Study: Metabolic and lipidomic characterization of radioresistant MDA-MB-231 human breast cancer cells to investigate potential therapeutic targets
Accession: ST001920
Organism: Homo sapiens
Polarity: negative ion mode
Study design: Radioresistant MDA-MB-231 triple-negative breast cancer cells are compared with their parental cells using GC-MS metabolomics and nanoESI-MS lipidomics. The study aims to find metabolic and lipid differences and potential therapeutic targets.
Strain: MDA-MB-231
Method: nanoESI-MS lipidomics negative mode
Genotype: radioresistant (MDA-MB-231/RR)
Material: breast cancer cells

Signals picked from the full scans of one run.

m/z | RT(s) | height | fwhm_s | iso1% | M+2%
534.8 | 1 | 7.8e3 | 3 | - | -
787.8 | 1 | 9.0e3 | 3 | - | -
564.7 | 2 | 1.1e4 | 1 | - | -
536.7 | 2 | 9.0e3 | 1 | - | -
885.6 | 3 | 9.3e3 | 2 | - | -
587.3 | 3 | 7.3e3 | 1 | - | -
562.1 | 3 | 8.7e3 | 5 | - | -
586.6 | 3 | 7.9e3 | 1 | - | -
565.3 | 4 | 1.0e4 | 1 | - | -
788.5 | 4 | 1.1e4 | 4 | - | -
785.4 | 4 | 8.5e3 | 1 | - | -
562.0 | 4 | 8.3e3 | 11 | - | -
596.5 | 5 | 7.4e3 | 2 | - | -
536.8 | 5 | 1.1e4 | 3 | - | -
885.6 | 5 | 8.8e3 | 2 | - | -
608.9 | 5 | 7.4e3 | 7 | - | -
610.1 | 5 | 8.7e3 | 10 | - | -
584.9 | 5 | 1.6e4 | 12 | - | -
616.0 | 6 | 7.6e3 | 3 | - | -
562.9 | 6 | 1.7e4 | 5 | - | -
585.3 | 6 | 1.3e4 | 2 | - | -
760.6 | 6 | 8.1e3 | 4 | - | -
535.0 | 7 | 9.8e3 | 5 | - | -
885.6 | 7 | 1.0e4 | 4 | - | -
759.9 | 7 | 8.3e3 | 4 | - | -
718.6 | 7 | 7.7e3 | 7 | - | -
563.6 | 8 | 1.2e4 | 1 | - | -
561.7 | 8 | 8.4e3 | 20 | - | -
565.0 | 8 | 1.2e4 | 6 | - | -
787.2 | 8 | 1.0e4 | 4 | - | -
578.0 | 8 | 8.0e3 | 4 | - | -
788.2 | 8 | 1.2e4 | 5 | - | -
584.3 | 9 | 9.9e3 | 1 | - | -
785.3 | 9 | 8.2e3 | 2 | - | -
563.1 | 9 | 1.8e4 | 9 | - | -
562.4 | 9 | 1.3e4 | 5 | - | -
785.5 | 9 | 1.1e4 | 1 | - | -
747.6 | 9 | 9.8e3 | 10 | - | -
786.2 | 9 | 1.5e4 | 8 | - | -
616.0 | 9 | 8.6e3 | 5 | - | -
885.6 | 10 | 1.1e4 | 10 | - | -
586.7 | 10 | 9.4e3 | 5 | - | -
787.8 | 10 | 8.4e3 | 3 | - | -
561.2 | 10 | 7.7e3 | 10 | - | -
537.0 | 10 | 1.4e4 | 9 | 43 | -
788.2 | 10 | 1.3e4 | 9 | - | -
586.2 | 10 | 9.1e3 | 9 | - | -
565.8 | 10 | 7.7e3 | 6 | - | -
609.0 | 10 | 8.1e3 | 11 | - | -
578.1 | 10 | 7.8e3 | 6 | 54 | -
566.0 | 11 | 8.6e3 | 8 | 57 | -
611.0 | 11 | 7.5e3 | 8 | - | -
559.1 | 11 | 7.4e3 | 8 | - | -
594.2 | 11 | 1.2e4 | 6 | - | -
584.1 | 11 | 9.9e3 | 6 | - | -
586.9 | 11 | 9.7e3 | 13 | - | -
608.2 | 11 | 7.2e3 | 12 | - | -
785.8 | 11 | 1.3e4 | 5 | - | -
596.3 | 11 | 8.4e3 | 2 | - | -
615.9 | 11 | 8.0e3 | 8 | - | -
760.0 | 11 | 9.0e3 | 7 | - | -
585.2 | 11 | 1.4e4 | 3 | - | -
584.5 | 11 | 1.3e4 | 14 | - | -
565.1 | 11 | 1.4e4 | 5 | - | -
562.9 | 12 | 1.6e4 | 7 | - | -
594.1 | 12 | 1.5e4 | 7 | - | -
564.3 | 12 | 1.3e4 | 1 | - | -
558.8 | 12 | 8.2e3 | 4 | - | -
808.1 | 12 | 7.6e3 | 11 | - | -
786.8 | 12 | 9.2e3 | 4 | - | -
885.7 | 12 | 8.8e3 | 1 | 72 | -
561.2 | 12 | 8.5e3 | 7 | - | -
535.1 | 12 | 8.9e3 | 10 | - | -
785.2 | 12 | 8.0e3 | 3 | - | -
537.3 | 13 | 1.0e4 | 1 | - | -
561.4 | 13 | 8.7e3 | 3 | - | -
558.8 | 13 | 8.2e3 | 2 | - | -
563.3 | 13 | 1.6e4 | 2 | - | -
788.4 | 13 | 1.2e4 | 9 | 57 | -
760.0 | 13 | 8.5e3 | 9 | - | -
616.1 | 14 | 9.8e3 | 10 | - | -
585.5 | 14 | 9.9e3 | 1 | - | -
606.8 | 14 | 7.2e3 | 7 | - | -
760.1 | 14 | 8.5e3 | 1 | - | -
564.5 | 14 | 1.4e4 | 16 | - | -
584.2 | 14 | 9.5e3 | 1 | - | -
565.3 | 14 | 1.2e4 | 2 | - | -
564.3 | 15 | 1.2e4 | 2 | - | -
536.1 | 15 | 8.0e3 | 7 | - | -
563.1 | 15 | 1.8e4 | 9 | - | -
885.7 | 15 | 8.4e3 | 2 | 64 | -
584.8 | 15 | 1.5e4 | 15 | 54 | -
578.3 | 15 | 7.2e3 | 4 | - | -
747.6 | 16 | 7.5e3 | 4 | - | -
785.7 | 16 | 1.2e4 | 5 | - | -
610.2 | 16 | 8.0e3 | 7 | - | -
596.2 | 16 | 7.7e3 | 7 | - | -
787.7 | 16 | 8.6e3 | 6 | - | -
561.6 | 16 | 8.3e3 | 23 | - | -
565.1 | 16 | 1.4e4 | 12 | - | -
584.5 | 17 | 1.1e4 | 1 | - | -
578.1 | 17 | 7.2e3 | 10 | - | -
564.3 | 17 | 1.1e4 | 1 | - | -
807.4 | 17 | 7.9e3 | 13 | - | -
718.6 | 17 | 7.3e3 | 7 | - | -
564.9 | 17 | 1.4e4 | 3 | - | -
585.8 | 17 | 9.6e3 | 11 | - | -
566.2 | 17 | 9.2e3 | 10 | - | -
535.2 | 17 | 7.9e3 | 1 | - | -
536.2 | 17 | 8.0e3 | 10 | - | -
537.1 | 18 | 1.2e4 | 5 | - | -
885.6 | 18 | 1.0e4 | 5 | 58 | -
586.4 | 18 | 8.4e3 | 4 | - | -
536.6 | 18 | 9.6e3 | 7 | - | -
594.2 | 18 | 1.3e4 | 11 | - | -
583.0 | 18 | 7.5e3 | 10 | - | -
560.9 | 18 | 7.6e3 | 5 | - | -
785.9 | 18 | 1.5e4 | 8 | 71 | -
788.4 | 18 | 1.3e4 | 10 | 51 | -
608.8 | 18 | 8.1e3 | 8 | - | -
611.0 | 18 | 7.2e3 | 12 | - | -
564.5 | 19 | 1.2e4 | 6 | - | -
747.6 | 19 | 7.6e3 | 5 | - | -
807.5 | 19 | 8.2e3 | 10 | 69 | -
535.5 | 19 | 7.3e3 | 2 | - | -
565.3 | 19 | 1.2e4 | 1 | - | -
761.4 | 19 | 7.2e3 | 3 | - | -
564.7 | 19 | 1.1e4 | 8 | - | -
760.0 | 19 | 8.8e3 | 11 | - | -
808.0 | 19 | 7.7e3 | 9 | - | -
563.3 | 20 | 1.6e4 | 2 | - | -
788.3 | 20 | 1.3e4 | 6 | - | -
558.9 | 20 | 8.0e3 | 13 | - | -
612.1 | 20 | 7.7e3 | 6 | - | -
596.5 | 20 | 7.3e3 | 1 | - | -
595.2 | 20 | 7.5e3 | 6 | - | -
584.4 | 20 | 1.2e4 | 6 | - | -
596.2 | 20 | 8.9e3 | 4 | - | -
566.1 | 20 | 8.6e3 | 6 | - | -
786.3 | 20 | 1.4e4 | 15 | - | -
787.8 | 20 | 8.1e3 | 3 | - | -
583.1 | 21 | 7.8e3 | 7 | - | -
564.5 | 21 | 1.2e4 | 3 | - | -
786.7 | 21 | 9.5e3 | 2 | - | -
785.4 | 21 | 8.9e3 | 1 | - | -
535.2 | 21 | 9.4e3 | 8 | - | -
610.5 | 21 | 8.7e3 | 12 | - | -
788.7 | 22 | 1.1e4 | 2 | - | -
535.1 | 22 | 8.9e3 | 7 | - | -
593.9 | 22 | 8.8e3 | 1 | - | -
596.2 | 22 | 7.7e3 | 3 | - | -
585.8 | 22 | 7.5e3 | 7 | - | -
587.1 | 23 | 9.4e3 | 11 | - | -
616.1 | 23 | 7.9e3 | 8 | - | -
537.0 | 23 | 1.2e4 | 8 | - | -
885.6 | 23 | 1.1e4 | 6 | - | -
582.3 | 23 | 7.2e3 | 15 | - | -
578.1 | 23 | 7.2e3 | 7 | - | -
564.1 | 23 | 1.3e4 | 12 | - | -
562.0 | 23 | 8.3e3 | 7 | - | -
610.2 | 23 | 8.3e3 | 12 | - | -
562.6 | 23 | 1.3e4 | 4 | - | -
586.3 | 23 | 7.1e3 | 5 | - | -
807.7 | 24 | 7.3e3 | 2 | - | -
787.9 | 24 | 1.0e4 | 2 | - | -
747.6 | 24 | 8.6e3 | 4 | - | -
563.3 | 24 | 1.6e4 | 1 | - | -
747.6 | 24 | 7.3e3 | 2 | - | -
563.8 | 24 | 1.1e4 | 2 | - | -
807.6 | 24 | 8.3e3 | 4 | - | -
565.1 | 25 | 1.3e4 | 9 | - | -
885.8 | 25 | 1.0e4 | 1 | 44 | -
534.8 | 25 | 7.3e3 | 3 | - | -
584.7 | 25 | 1.5e4 | 9 | - | -
583.0 | 25 | 8.1e3 | 10 | - | -
582.5 | 25 | 7.4e3 | 15 | - | -
585.1 | 25 | 1.5e4 | 10 | - | -
594.1 | 25 | 1.3e4 | 2 | - | -
808.2 | 25 | 7.9e3 | 6 | - | -
610.1 | 25 | 8.1e3 | 9 | - | -
583.6 | 25 | 7.6e3 | 14 | - | -
785.4 | 25 | 8.1e3 | 3 | - | -
786.7 | 26 | 1.0e4 | 2 | - | -
583.0 | 26 | 7.2e3 | 5 | - | -
616.1 | 26 | 8.7e3 | 5 | - | -
561.2 | 26 | 7.2e3 | 5 | - | -
563.3 | 26 | 1.5e4 | 2 | - | -
537.0 | 26 | 1.4e4 | 10 | - | -
609.1 | 26 | 7.9e3 | 5 | - | -
596.2 | 26 | 7.8e3 | 9 | - | -
536.2 | 26 | 7.2e3 | 5 | - | -
786.1 | 26 | 1.3e4 | 2 | - | -
615.9 | 26 | 7.5e3 | 6 | - | -
561.0 | 27 | 7.6e3 | 9 | - | -
568.5 | 27 | 7.1e3 | 1 | - | -
563.8 | 27 | 1.2e4 | 6 | - | -
564.3 | 27 | 1.3e4 | 4 | - | -
594.1 | 27 | 1.4e4 | 5 | - | -
578.0 | 27 | 8.2e3 | 7 | - | -
563.1 | 27 | 1.8e4 | 7 | - | -
585.1 | 27 | 1.4e4 | 2 | - | -
565.1 | 27 | 1.3e4 | 5 | - | -
566.2 | 28 | 9.8e3 | 9 | 48 | -
562.5 | 28 | 1.2e4 | 6 | - | -
558.9 | 28 | 7.4e3 | 14 | - | -
535.0 | 28 | 8.9e3 | 7 | - | -
808.0 | 28 | 8.9e3 | 25 | - | -
747.6 | 28 | 7.7e3 | 4 | - | -
788.2 | 29 | 1.3e4 | 16 | - | -
785.3 | 29 | 9.0e3 | 3 | - | -
563.3 | 29 | 1.3e4 | 1 | - | -
885.6 | 29 | 1.2e4 | 3 | 45 | -
594.8 | 29 | 7.2e3 | 6 | - | -
760.1 | 29 | 9.4e3 | 18 | - | -
535.4 | 29 | 7.9e3 | 4 | - | -
786.2 | 29 | 1.4e4 | 11 | - | -
562.1 | 29 | 7.5e3 | 1 | - | -
584.4 | 30 | 1.1e4 | 2 | - | -
561.9 | 30 | 7.5e3 | 12 | - | -
807.3 | 30 | 7.4e3 | 11 | - | -
747.5 | 30 | 7.2e3 | 5 | - | -
788.0 | 30 | 1.1e4 | 8 | - | -
885.6 | 30 | 1.1e4 | 5 | - | -
760.7 | 30 | 8.8e3 | 7 | 74 | -
585.9 | 30 | 1.0e4 | 9 | - | -
565.8 | 30 | 7.3e3 | 3 | - | -
610.6 | 30 | 8.6e3 | 18 | - | -
786.3 | 31 | 1.2e4 | 5 | - | -
787.1 | 31 | 1.2e4 | 11 | - | -
565.0 | 31 | 1.3e4 | 6 | - | -
584.8 | 32 | 1.4e4 | 9 | - | -
594.2 | 32 | 1.3e4 | 6 | - | -
786.0 | 32 | 1.2e4 | 1 | - | -
760.4 | 32 | 8.4e3 | 14 | - | -
584.5 | 32 | 1.3e4 | 4 | - | -
616.2 | 32 | 8.8e3 | 1 | - | -
563.0 | 32 | 1.7e4 | 3 | - | -
787.3 | 32 | 8.9e3 | 4 | - | -
587.1 | 32 | 8.2e3 | 10 | - | -
564.2 | 32 | 1.4e4 | 7 | - | -
537.0 | 32 | 1.2e4 | 10 | - | -
586.5 | 32 | 9.6e3 | 25 | - | -
566.1 | 32 | 9.4e3 | 5 | - | -
787.2 | 33 | 1.0e4 | 8 | - | -
564.4 | 33 | 1.0e4 | 3 | - | -
785.8 | 33 | 1.5e4 | 7 | 65 | -
885.6 | 33 | 1.0e4 | 7 | - | -
563.3 | 33 | 1.5e4 | 2 | - | -
561.9 | 33 | 7.9e3 | 12 | - | -
562.2 | 34 | 8.7e3 | 2 | - | -
789.2 | 34 | 8.1e3 | 19 | - | -
537.0 | 34 | 1.2e4 | 8 | - | -
563.1 | 34 | 1.8e4 | 7 | 54 | -
561.1 | 34 | 7.9e3 | 13 | - | -
608.7 | 34 | 7.7e3 | 17 | - | -
564.9 | 34 | 1.3e4 | 13 | - | -
566.1 | 34 | 9.5e3 | 6 | - | -
747.6 | 34 | 7.4e3 | 5 | - | -
818.4 | 34 | 7.2e3 | 4 | - | -
760.5 | 35 | 7.8e3 | 2 | - | -
562.7 | 35 | 1.2e4 | 1 | - | -
578.1 | 35 | 7.6e3 | 6 | - | -
786.0 | 35 | 1.3e4 | 11 | - | -
610.7 | 35 | 8.1e3 | 16 | - | -
586.1 | 35 | 8.6e3 | 9 | - | -
612.2 | 35 | 7.2e3 | 8 | - | -
535.0 | 36 | 9.3e3 | 15 | - | -
562.0 | 36 | 8.7e3 | 10 | - | -
596.4 | 36 | 8.0e3 | 2 | - | -
594.1 | 36 | 1.3e4 | 7 | - | -
584.5 | 36 | 1.3e4 | 6 | - | -
616.1 | 36 | 9.1e3 | 16 | 48 | -
807.5 | 36 | 7.3e3 | 6 | - | -
562.8 | 36 | 1.4e4 | 2 | - | -
587.0 | 36 | 9.8e3 | 1 | - | -
760.2 | 36 | 9.8e3 | 12 | - | -
586.2 | 36 | 8.7e3 | 18 | - | -
563.8 | 37 | 9.2e3 | 2 | - | -
615.7 | 37 | 7.9e3 | 6 | - | -
563.5 | 37 | 1.3e4 | 2 | - | -
561.1 | 37 | 7.8e3 | 14 | - | -
786.4 | 37 | 1.3e4 | 5 | - | -
587.0 | 37 | 1.1e4 | 7 | - | -
788.5 | 38 | 1.3e4 | 9 | - | -
607.1 | 38 | 7.3e3 | 10 | - | -
760.5 | 38 | 7.7e3 | 3 | - | -
584.9 | 38 | 1.6e4 | 12 | - | -
787.8 | 38 | 8.4e3 | 2 | - | -
535.1 | 39 | 9.2e3 | 15 | - | -
586.3 | 39 | 8.7e3 | 21 | - | -
564.1 | 39 | 1.4e4 | 16 | - | -
610.5 | 39 | 7.7e3 | 16 | - | -
718.6 | 39 | 7.1e3 | 12 | - | -
608.5 | 39 | 7.4e3 | 16 | - | -
558.9 | 39 | 7.3e3 | 10 | - | -
565.0 | 39 | 1.4e4 | 8 | - | -
788.7 | 39 | 1.1e4 | 2 | 64 | -
564.5 | 39 | 1.2e4 | 7 | - | -
807.4 | 39 | 7.7e3 | 11 | - | -
616.0 | 40 | 8.3e3 | 4 | - | -
585.5 | 40 | 1.2e4 | 2 | - | -
785.5 | 40 | 9.9e3 | 5 | - | -
885.5 | 40 | 1.0e4 | 5 | 72 | -
788.4 | 40 | 1.2e4 | 10 | - | -
585.0 | 40 | 1.5e4 | 11 | - | -
807.9 | 41 | 9.7e3 | 15 | - | -
596.2 | 41 | 8.0e3 | 14 | - | -
537.1 | 41 | 1.2e4 | 9 | - | -
785.1 | 41 | 7.2e3 | 7 | - | -
759.8 | 41 | 8.4e3 | 8 | - | -
562.5 | 42 | 8.6e3 | 1 | - | -
594.2 | 42 | 1.4e4 | 8 | - | -
568.1 | 42 | 7.7e3 | 7 | 48 | 26
563.4 | 42 | 1.3e4 | 1 | - | -
537.0 | 42 | 1.3e4 | 7 | 38 | -
562.8 | 42 | 1.5e4 | 3 | - | -
609.0 | 42 | 7.6e3 | 2 | - | -
786.6 | 42 | 1.1e4 | 6 | - | -
566.1 | 42 | 8.4e3 | 5 | - | -
785.9 | 43 | 1.3e4 | 2 | - | -
563.9 | 43 | 1.3e4 | 5 | - | -
788.6 | 43 | 1.1e4 | 3 | - | -
586.7 | 43 | 9.5e3 | 11 | - | -
562.0 | 43 | 9.8e3 | 12 | - | -
747.6 | 43 | 7.4e3 | 5 | - | -
584.1 | 43 | 1.0e4 | 5 | - | -
610.7 | 43 | 7.9e3 | 22 | - | -
787.1 | 43 | 9.5e3 | 14 | - | -
536.9 | 43 | 1.1e4 | 1 | - | -
587.0 | 44 | 9.0e3 | 9 | - | -
610.3 | 44 | 8.0e3 | 12 | - | -
535.4 | 44 | 7.9e3 | 2 | - | -
563.4 | 44 | 1.4e4 | 1 | - | -
785.9 | 44 | 1.4e4 | 2 | - | -
788.3 | 44 | 1.4e4 | 10 | - | -
760.0 | 44 | 8.7e3 | 5 | - | -
566.3 | 44 | 8.9e3 | 1 | - | -
564.4 | 44 | 1.2e4 | 2 | - | -
887.6 | 44 | 7.4e3 | 3 | 29 | -
885.6 | 45 | 1.1e4 | 6 | - | -
787.3 | 45 | 9.9e3 | 11 | - | -
608.5 | 45 | 8.1e3 | 17 | - | -
787.1 | 45 | 7.4e3 | 1 | - | -
787.5 | 45 | 7.1e3 | 1 | - | -
615.8 | 45 | 7.8e3 | 1 | - | -
563.1 | 45 | 1.6e4 | 10 | - | -
610.5 | 46 | 7.4e3 | 6 | - | -
616.0 | 46 | 8.3e3 | 9 | - | -
594.2 | 46 | 1.3e4 | 9 | - | -
584.2 | 46 | 9.0e3 | 2 | - | -
807.7 | 46 | 8.2e3 | 13 | - | -
609.2 | 46 | 7.3e3 | 4 | - | -
578.0 | 46 | 8.7e3 | 10 | 55 | -
565.3 | 47 | 1.2e4 | 3 | - | -
787.8 | 47 | 1.1e4 | 8 | 71 | -
565.0 | 47 | 1.4e4 | 20 | - | -
578.0 | 47 | 7.6e3 | 12 | - | -
785.7 | 47 | 1.2e4 | 4 | - | -
885.6 | 47 | 1.0e4 | 2 | - | -
759.9 | 47 | 8.9e3 | 6 | - | -
564.1 | 47 | 1.3e4 | 14 | - | -
747.6 | 47 | 8.6e3 | 6 | - | -
616.2 | 48 | 7.5e3 | 3 | - | -
760.3 | 48 | 9.7e3 | 17 | - | -
785.1 | 48 | 7.2e3 | 4 | - | -
885.6 | 48 | 1.1e4 | 2 | - | -
596.2 | 48 | 8.4e3 | 6 | 49 | -
609.9 | 48 | 7.1e3 | 3 | - | -
584.9 | 48 | 1.4e4 | 7 | - | -
563.7 | 48 | 1.1e4 | 3 | - | -
585.0 | 49 | 1.4e4 | 7 | - | -
562.9 | 49 | 1.7e4 | 15 | - | -
562.3 | 49 | 1.1e4 | 12 | - | -
610.1 | 49 | 7.7e3 | 6 | - | -
785.9 | 49 | 1.5e4 | 9 | - | -
565.3 | 49 | 1.4e4 | 1 | - | -
788.4 | 49 | 1.3e4 | 6 | - | -
566.0 | 49 | 9.4e3 | 8 | - | -
608.8 | 49 | 8.2e3 | 15 | - | -
568.2 | 49 | 7.4e3 | 5 | - | -
761.3 | 49 | 7.1e3 | 7 | - | -
582.9 | 50 | 7.7e3 | 8 | - | -
537.7 | 50 | 7.6e3 | 2 | - | -
536.7 | 50 | 9.2e3 | 2 | - | -
535.0 | 50 | 8.7e3 | 14 | - | -
885.6 | 50 | 1.1e4 | 3 | - | -
584.3 | 50 | 1.1e4 | 4 | - | -
808.3 | 50 | 7.5e3 | 6 | - | -
596.2 | 51 | 8.9e3 | 10 | - | -
560.8 | 51 | 7.5e3 | 4 | - | -
787.4 | 51 | 9.2e3 | 13 | - | -
566.2 | 51 | 8.6e3 | 3 | 57 | -
536.6 | 51 | 9.3e3 | 4 | - | -
808.2 | 51 | 8.6e3 | 16 | - | -
562.1 | 51 | 9.0e3 | 12 | - | -
586.8 | 51 | 8.5e3 | 4 | - | -
789.4 | 51 | 7.6e3 | 9 | - | -
612.2 | 51 | 7.1e3 | 10 | - | -
616.1 | 51 | 8.1e3 | 5 | - | -
594.2 | 51 | 1.3e4 | 6 | 53 | -
